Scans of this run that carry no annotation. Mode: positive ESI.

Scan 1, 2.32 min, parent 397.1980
# above 50% of base peak
128.1019	165.0496	182.0767	188.1244	189.9778	205.0925	207.9775	224.0905
# 15-50%
136.0712	162.9783	193.0922	204.0062	213.1205	220.1013	236.0999	238.1108	247.9987	262.1173	268.1264	269.0231	310.1746	313.0162

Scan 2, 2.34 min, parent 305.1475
# above 50% of base peak
259.1412
# 15-50%
146.0910	158.0913	161.9709	162.0866	168.0768	179.9821	189.9779	193.9617	195.0884	209.1252	213.1351	219.1093	260.1452	305.1457
# below 15%
113.9582	153.0495	170.0918	184.0711	201.0964	211.0850	216.1184

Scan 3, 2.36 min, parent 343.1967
# above 50% of base peak
184.1029	208.1406	254.1472	343.1965
# 15-50%
139.0814	197.1245	201.1198	209.1255	215.0770	226.1517	228.1672	230.1100	255.1328	272.1583	279.1800	297.1902	325.1856
# below 15%
132.0964	166.0930	166.1172	212.1235	297.1452

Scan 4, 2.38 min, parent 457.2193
# above 50% of base peak
128.1015	182.0765	224.0876	230.1354	337.1748	373.1759
# 15-50%
165.0506	291.1678	295.1631	308.1104	326.1206	403.1865
# below 15%
129.1039	152.1017	164.1013	183.0788	212.1235	260.0876	280.1172	338.1790	374.1761	421.1985

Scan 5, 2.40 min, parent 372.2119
# above 50% of base peak
169.1652
# 15-50%
160.0560	197.1612	213.1196
# below 15%
168.0964	179.1135	183.1096	192.0992	194.0792	195.0722	197.1245	202.0805	204.0602	207.1103	209.1247	211.1035	241.1509	242.1346	259.1208	324.1658	327.0782	336.8593

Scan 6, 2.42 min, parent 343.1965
# above 50% of base peak
184.1039	208.1405	254.1474	343.1965
# 15-50%
201.1197	226.1519	228.1680	255.1317	255.1502	272.1580	279.1804	297.1908	325.1868
# below 15%
138.0970	139.0817	181.1300	183.1451	187.1032	209.1255	212.1236	267.0962	326.1891

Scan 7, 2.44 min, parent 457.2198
# above 50% of base peak
128.1017	230.1360	298.1277	337.1742	373.1748
# 15-50%
136.0704	152.0659	155.1016	165.0499	180.1090	182.0783	194.0766	210.1086	224.0885	241.1155	280.1161	291.1679	295.1642	299.1306	308.1109	403.1880	455.2153

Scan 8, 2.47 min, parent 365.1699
# above 50% of base peak
172.0923
# 15-50%
166.0815	208.0932	222.1087	268.1169	329.1488	361.1743	362.1779
# below 15%
112.0699	142.0817	162.0868	164.0660	173.0959	186.0865	209.0974	213.1198	219.1443	259.1406	263.1364	305.1470	330.1506	365.1708

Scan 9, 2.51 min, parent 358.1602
# above 50% of base peak
167.0400	180.1089	209.0521	227.0630
# 15-50%
139.0447	152.0666	152.1019	157.0552	181.0567	185.0521	208.1047	210.0540	213.1196	217.0937	226.1147	270.1176	297.0518
# below 15%
151.1183	163.0454	166.0813	185.0866	293.1583

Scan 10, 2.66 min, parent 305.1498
# above 50% of base peak
162.0863	208.0929
# 15-50%
112.0705	144.0753	259.1431
# below 15%
120.0762	134.0908	145.0784	146.0918	163.0901	180.0988	184.1074	190.0824	199.0818	199.1196	209.0958	213.1345	216.1454	242.1263	243.0723	262.1534	288.1324

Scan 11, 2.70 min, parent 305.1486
# above 50% of base peak
162.0867	208.0933
# 15-50%
112.0706	144.0756	259.1423
# below 15%
113.0739	120.0761	131.0440	134.0912	145.0786	146.0910	158.0880	163.0899	180.0975	190.0821	199.0834	209.0967	213.1346	214.1373	242.1261	260.1450	262.1527

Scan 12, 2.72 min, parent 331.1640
# above 50% of base peak
331.1643
# 15-50%
183.1084
# below 15%
131.0434	142.0805	151.0812	152.0887	162.0725	165.0979	169.1284	184.1111	188.0293	195.1086	196.1157	223.1037	225.1356	239.0999	240.1073	300.1442	301.1517

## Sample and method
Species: Aspergillus oryzae
MS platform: impact II
Medium: EG:JM
Strain: RIB40
Study: Aspergillus oryzae RIB40 in different media
MassIVE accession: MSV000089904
